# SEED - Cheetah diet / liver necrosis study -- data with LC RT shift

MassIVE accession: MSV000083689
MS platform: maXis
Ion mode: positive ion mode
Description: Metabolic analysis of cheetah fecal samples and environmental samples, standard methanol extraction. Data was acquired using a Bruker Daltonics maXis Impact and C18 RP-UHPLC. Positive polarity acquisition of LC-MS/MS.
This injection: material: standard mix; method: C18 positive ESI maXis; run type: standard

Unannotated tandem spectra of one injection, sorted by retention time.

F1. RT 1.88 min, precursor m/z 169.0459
<peaks>
84.960 (100%)
102.971 (14%)
116.932 (12%)
134.941 (9%)
152.952 (5%)
</peaks>

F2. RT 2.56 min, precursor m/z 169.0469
<peaks>
80.945 (5%)
84.960 (100%)
85.965 (8%)
116.932 (10%)
134.944 (18%)
152.954 (13%)
</peaks>

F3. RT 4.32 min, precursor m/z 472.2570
<peaks>
129.102 (6%)
284.957 (4%)
309.012 (4%)
469.244 (8%)
469.745 (9%)
470.257 (4%)
472.255 (100%)
</peaks>

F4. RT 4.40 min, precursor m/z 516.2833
<peaks>
166.091 (3%)
221.147 (2%)
408.974 (3%)
513.273 (11%)
513.776 (8%)
516.280 (100%)
</peaks>

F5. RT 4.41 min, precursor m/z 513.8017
<peaks>
513.271 (100%)
513.774 (46%)
</peaks>

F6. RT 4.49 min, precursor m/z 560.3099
<peaks>
89.057 (4%)
557.301 (6%)
557.803 (5%)
558.293 (4%)
560.310 (100%)
</peaks>

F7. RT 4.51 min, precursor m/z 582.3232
<peaks>
89.060 (3%)
133.086 (6%)
166.094 (3%)
177.111 (4%)
579.324 (5%)
579.814 (4%)
580.317 (3%)
582.324 (100%)
</peaks>

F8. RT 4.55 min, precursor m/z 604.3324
<peaks>
89.062 (5%)
162.919 (3%)
601.328 (7%)
601.821 (6%)
604.335 (100%)
</peaks>

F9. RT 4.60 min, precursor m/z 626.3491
<peaks>
89.061 (2%)
133.084 (5%)
177.114 (2%)
351.958 (2%)
393.973 (3%)
394.972 (3%)
416.969 (2%)
477.003 (3%)
477.981 (3%)
540.008 (5%)
541.005 (12%)
559.021 (5%)
622.027 (5%)
623.031 (100%)
624.038 (23%)
626.349 (28%)
</peaks>

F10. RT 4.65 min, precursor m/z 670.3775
<peaks>
89.060 (7%)
133.083 (8%)
371.885 (5%)
667.369 (7%)
670.374 (100%)
</peaks>

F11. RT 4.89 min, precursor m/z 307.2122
<peaks>
98.974 (5%)
118.996 (13%)
121.014 (95%)
122.014 (11%)
122.993 (6%)
137.009 (100%)
138.008 (9%)
138.989 (10%)
139.008 (17%)
152.026 (5%)
153.004 (57%)
154.002 (6%)
155.017 (34%)
157.018 (6%)
160.992 (6%)
171.014 (69%)
173.013 (10%)
186.994 (6%)
205.105 (6%)
223.114 (14%)
237.084 (5%)
255.091 (8%)
</peaks>

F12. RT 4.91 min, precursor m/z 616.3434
<peaks>
89.057 (44%)
102.068 (25%)
124.079 (21%)
133.086 (68%)
144.078 (18%)
177.111 (41%)
221.139 (30%)
277.088 (18%)
331.953 (30%)
393.975 (43%)
455.989 (30%)
471.155 (44%)
475.890 (20%)
475.985 (32%)
477.990 (43%)
479.026 (18%)
534.031 (18%)
540.001 (78%)
558.022 (33%)
614.675 (21%)
616.345 (100%)
</peaks>

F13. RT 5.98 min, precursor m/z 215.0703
<peaks>
82.980 (3%)
84.961 (7%)
84.996 (7%)
103.007 (9%)
121.016 (3%)
125.989 (2%)
128.063 (3%)
182.095 (3%)
184.112 (97%)
185.115 (16%)
196.113 (3%)
212.107 (100%)
213.110 (11%)
</peaks>

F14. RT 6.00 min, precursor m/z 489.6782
<peaks>
258.081 (3%)
268.097 (44%)
269.100 (7%)
276.090 (3%)
298.076 (3%)
305.083 (8%)
314.086 (28%)
315.089 (2%)
316.087 (4%)
319.097 (21%)
320.099 (3%)
328.102 (54%)
329.105 (6%)
333.113 (46%)
334.110 (7%)
342.117 (100%)
343.119 (10%)
344.115 (2%)
360.077 (3%)
370.096 (3%)
388.106 (8%)
489.677 (7%)
</peaks>

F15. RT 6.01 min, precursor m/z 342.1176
<peaks>
184.113 (5%)
212.108 (8%)
213.113 (3%)
240.070 (7%)
258.080 (10%)
259.084 (2%)
268.097 (100%)
269.100 (22%)
276.091 (8%)
280.064 (8%)
286.107 (4%)
294.102 (4%)
298.075 (12%)
305.081 (7%)
314.087 (16%)
315.091 (2%)
316.086 (15%)
319.096 (11%)
328.101 (18%)
333.110 (7%)
334.098 (15%)
342.118 (10%)
</peaks>

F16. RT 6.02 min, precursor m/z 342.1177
<peaks>
184.113 (5%)
212.106 (15%)
240.070 (9%)
242.121 (4%)
258.077 (7%)
259.087 (3%)
268.097 (100%)
269.102 (20%)
270.103 (3%)
276.092 (10%)
280.065 (11%)
286.107 (5%)
294.105 (6%)
298.075 (14%)
305.085 (4%)
314.087 (15%)
316.085 (21%)
319.097 (7%)
328.100 (10%)
333.112 (6%)
334.096 (20%)
342.116 (13%)
</peaks>

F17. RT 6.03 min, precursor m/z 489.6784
<peaks>
258.077 (5%)
268.096 (53%)
269.100 (12%)
294.099 (5%)
305.081 (10%)
314.088 (26%)
316.088 (6%)
319.097 (14%)
328.101 (53%)
329.111 (3%)
333.111 (28%)
334.092 (7%)
335.104 (4%)
336.120 (6%)
342.117 (100%)
343.119 (8%)
344.113 (4%)
360.077 (5%)
370.095 (5%)
388.104 (7%)
416.103 (5%)
489.680 (5%)
</peaks>

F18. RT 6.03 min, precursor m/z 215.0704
<peaks>
84.961 (17%)
103.007 (5%)
162.091 (6%)
184.111 (100%)
185.117 (16%)
212.064 (7%)
212.107 (77%)
213.111 (17%)
</peaks>

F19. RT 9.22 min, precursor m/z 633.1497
<peaks>
223.063 (7%)
224.064 (3%)
225.061 (6%)
227.043 (2%)
267.001 (2%)
268.997 (2%)
281.050 (3%)
285.009 (4%)
287.008 (4%)
299.062 (2%)
300.064 (2%)
301.058 (3%)
355.067 (5%)
356.070 (3%)
357.070 (10%)
358.069 (3%)
359.028 (2%)
360.030 (2%)
361.026 (2%)
372.105 (1%)
373.099 (3%)
633.149 (100%)
</peaks>

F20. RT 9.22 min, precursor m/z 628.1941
<peaks>
73.047 (8%)
149.044 (10%)
207.030 (7%)
223.064 (55%)
224.062 (10%)
225.046 (17%)
266.999 (18%)
281.051 (14%)
285.010 (30%)
286.010 (8%)
299.062 (39%)
300.063 (12%)
341.016 (8%)
355.068 (100%)
356.070 (35%)
357.068 (23%)
359.029 (21%)
360.027 (8%)
371.102 (18%)
372.104 (7%)
373.093 (7%)
429.089 (9%)
</peaks>

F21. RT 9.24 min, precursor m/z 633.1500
<peaks>
149.046 (2%)
197.080 (3%)
209.034 (2%)
223.064 (6%)
224.059 (2%)
225.044 (3%)
267.000 (3%)
281.053 (3%)
283.053 (2%)
285.010 (2%)
286.014 (2%)
287.009 (2%)
299.060 (4%)
300.060 (3%)
301.060 (3%)
343.012 (3%)
355.070 (5%)
356.070 (4%)
357.067 (12%)
358.067 (2%)
359.030 (2%)
633.149 (100%)
</peaks>

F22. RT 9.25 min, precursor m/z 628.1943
<peaks>
73.047 (15%)
153.004 (6%)
207.034 (15%)
223.064 (51%)
224.065 (11%)
225.044 (28%)
266.996 (11%)
281.050 (13%)
285.010 (32%)
286.011 (15%)
299.061 (44%)
300.063 (11%)
341.016 (10%)
342.017 (7%)
355.069 (100%)
356.070 (36%)
357.068 (21%)
359.026 (25%)
360.032 (9%)
361.023 (8%)
371.100 (17%)
429.091 (12%)
</peaks>

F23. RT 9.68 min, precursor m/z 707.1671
<peaks>
184.886 (4%)
193.084 (2%)
224.062 (2%)
281.101 (2%)
299.063 (2%)
341.012 (2%)
342.021 (2%)
355.066 (3%)
356.066 (4%)
357.067 (3%)
361.030 (2%)
431.085 (3%)
707.168 (100%)
</peaks>

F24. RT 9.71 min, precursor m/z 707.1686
<peaks>
223.064 (2%)
225.061 (1%)
227.043 (1%)
285.012 (2%)
286.010 (1%)
287.010 (2%)
299.061 (2%)
300.063 (2%)
301.061 (1%)
355.068 (3%)
356.071 (3%)
357.068 (5%)
358.073 (2%)
359.030 (1%)
360.033 (1%)
361.021 (2%)
371.103 (1%)
372.102 (1%)
429.088 (1%)
431.093 (1%)
432.090 (1%)
707.168 (100%)
</peaks>

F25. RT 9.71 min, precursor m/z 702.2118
<peaks>
167.056 (13%)
223.064 (41%)
224.064 (13%)
225.043 (20%)
266.999 (13%)
281.051 (17%)
285.009 (37%)
297.078 (11%)
299.061 (64%)
300.061 (20%)
301.065 (11%)
341.018 (23%)
355.069 (100%)
356.070 (36%)
357.068 (33%)
359.030 (41%)
360.029 (16%)
361.027 (10%)
371.101 (31%)
372.097 (10%)
429.093 (23%)
430.089 (13%)
</peaks>

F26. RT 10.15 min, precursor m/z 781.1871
<peaks>
73.047 (3%)
223.062 (6%)
225.049 (3%)
281.051 (6%)
285.006 (5%)
287.009 (3%)
297.083 (4%)
299.062 (7%)
300.064 (3%)
301.059 (3%)
343.012 (2%)
355.070 (10%)
356.069 (12%)
357.067 (14%)
358.065 (4%)
359.031 (5%)
360.022 (3%)
361.029 (5%)
371.103 (4%)
373.098 (6%)
431.089 (4%)
781.187 (100%)
</peaks>

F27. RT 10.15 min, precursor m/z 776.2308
<peaks>
167.056 (8%)
223.064 (39%)
225.041 (9%)
267.000 (10%)
281.051 (13%)
285.009 (19%)
299.062 (38%)
300.062 (12%)
301.060 (8%)
341.018 (22%)
355.070 (100%)
356.068 (33%)
357.070 (30%)
359.028 (34%)
360.030 (9%)
371.101 (47%)
372.100 (15%)
373.100 (11%)
429.091 (22%)
430.087 (10%)
431.087 (8%)
445.113 (11%)
</peaks>

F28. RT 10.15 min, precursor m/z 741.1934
<peaks>
147.066 (11%)
149.044 (34%)
167.056 (24%)
221.084 (15%)
222.083 (13%)
225.042 (23%)
239.094 (34%)
281.051 (37%)
282.054 (9%)
285.010 (11%)
299.062 (100%)
300.062 (31%)
301.061 (11%)
326.966 (15%)
341.018 (29%)
344.973 (12%)
355.070 (25%)
359.028 (50%)
360.028 (15%)
361.029 (11%)
415.037 (34%)
416.035 (10%)
</peaks>

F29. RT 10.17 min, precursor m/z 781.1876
<peaks>
149.044 (4%)
223.064 (6%)
225.045 (3%)
281.052 (4%)
285.007 (5%)
299.064 (6%)
300.062 (6%)
301.055 (4%)
341.015 (5%)
343.014 (4%)
355.071 (14%)
356.072 (9%)
357.066 (14%)
358.070 (6%)
359.029 (6%)
360.029 (5%)
361.025 (4%)
372.099 (4%)
373.094 (5%)
430.088 (4%)
431.084 (5%)
781.187 (100%)
</peaks>

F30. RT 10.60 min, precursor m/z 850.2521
<peaks>
223.062 (23%)
225.043 (6%)
267.000 (8%)
281.051 (13%)
285.009 (16%)
297.080 (8%)
299.061 (27%)
301.059 (6%)
341.019 (9%)
342.017 (6%)
355.070 (100%)
356.069 (36%)
357.068 (19%)
359.030 (30%)
361.027 (8%)
371.100 (40%)
372.101 (14%)
373.092 (6%)
429.088 (31%)
430.089 (11%)
431.088 (7%)
445.118 (17%)
</peaks>

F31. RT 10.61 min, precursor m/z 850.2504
<peaks>
149.044 (6%)
167.055 (5%)
223.064 (22%)
281.049 (12%)
285.011 (18%)
297.084 (8%)
299.062 (28%)
300.061 (9%)
341.018 (13%)
355.070 (100%)
356.071 (39%)
357.069 (17%)
358.067 (5%)
359.029 (24%)
360.029 (9%)
371.100 (25%)
372.103 (12%)
373.098 (7%)
429.088 (20%)
430.087 (11%)
431.087 (6%)
445.117 (8%)
</peaks>

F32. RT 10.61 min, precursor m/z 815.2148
<peaks>
147.066 (8%)
149.045 (26%)
167.055 (18%)
221.083 (19%)
225.042 (21%)
239.096 (25%)
281.052 (24%)
285.012 (23%)
286.011 (8%)
299.060 (58%)
300.065 (18%)
301.056 (14%)
341.016 (15%)
344.976 (13%)
355.071 (100%)
356.070 (27%)
357.067 (20%)
359.030 (27%)
360.027 (13%)
415.038 (26%)
416.040 (8%)
429.089 (12%)
</peaks>

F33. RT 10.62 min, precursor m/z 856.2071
<peaks>
223.062 (7%)
283.052 (7%)
285.008 (7%)
297.084 (6%)
299.065 (12%)
300.066 (7%)
301.059 (12%)
341.019 (6%)
343.016 (6%)
355.070 (24%)
356.072 (25%)
357.068 (36%)
358.071 (14%)
359.029 (11%)
360.035 (10%)
361.023 (14%)
372.104 (5%)
373.095 (13%)
430.086 (8%)
431.089 (16%)
432.089 (6%)
856.204 (100%)
</peaks>

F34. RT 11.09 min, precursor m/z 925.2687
<peaks>
149.045 (7%)
223.065 (18%)
281.050 (17%)
285.012 (13%)
297.085 (8%)
299.062 (23%)
341.016 (10%)
355.071 (100%)
356.071 (43%)
357.070 (19%)
358.069 (9%)
359.029 (43%)
361.026 (11%)
371.101 (51%)
372.102 (19%)
373.087 (16%)
429.089 (36%)
430.087 (23%)
445.118 (18%)
446.125 (7%)
447.117 (8%)
922.003 (34%)
</peaks>

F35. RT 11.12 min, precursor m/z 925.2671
<peaks>
223.062 (16%)
239.095 (7%)
281.049 (17%)
285.010 (14%)
297.080 (10%)
299.062 (21%)
300.063 (8%)
342.019 (9%)
355.069 (100%)
356.072 (33%)
357.070 (18%)
358.068 (8%)
359.026 (37%)
360.031 (13%)
371.101 (34%)
372.104 (20%)
373.098 (7%)
429.087 (32%)
430.088 (13%)
431.090 (11%)
922.002 (46%)
923.004 (7%)
</peaks>

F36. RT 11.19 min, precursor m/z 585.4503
<peaks>
80.950 (4%)
82.946 (3%)
123.042 (6%)
175.034 (4%)
181.082 (5%)
237.112 (8%)
293.178 (3%)
295.147 (4%)
505.363 (5%)
529.384 (5%)
582.382 (4%)
585.448 (100%)
</peaks>

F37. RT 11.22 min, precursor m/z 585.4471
<peaks>
80.950 (9%)
123.041 (11%)
197.079 (7%)
209.076 (5%)
235.130 (4%)
237.108 (6%)
251.088 (6%)
281.136 (5%)
529.382 (5%)
582.375 (7%)
583.303 (5%)
585.450 (100%)
</peaks>

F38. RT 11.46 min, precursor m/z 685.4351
<peaks>
685.311 (1%)
685.435 (100%)
685.576 (1%)
</peaks>

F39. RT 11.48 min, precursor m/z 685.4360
<peaks>
685.305 (1%)
685.436 (100%)
</peaks>

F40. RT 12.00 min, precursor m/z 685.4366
<peaks>
179.066 (5%)
181.083 (5%)
195.101 (5%)
197.079 (3%)
207.097 (4%)
216.925 (7%)
295.155 (4%)
685.432 (100%)
</peaks>

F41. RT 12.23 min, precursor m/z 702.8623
<peaks>
90.977 (6%)
158.964 (43%)
159.966 (4%)
200.951 (4%)
226.951 (100%)
228.955 (5%)
236.905 (3%)
280.894 (7%)
282.890 (3%)
294.934 (5%)
306.895 (3%)
362.926 (19%)
430.913 (6%)
</peaks>
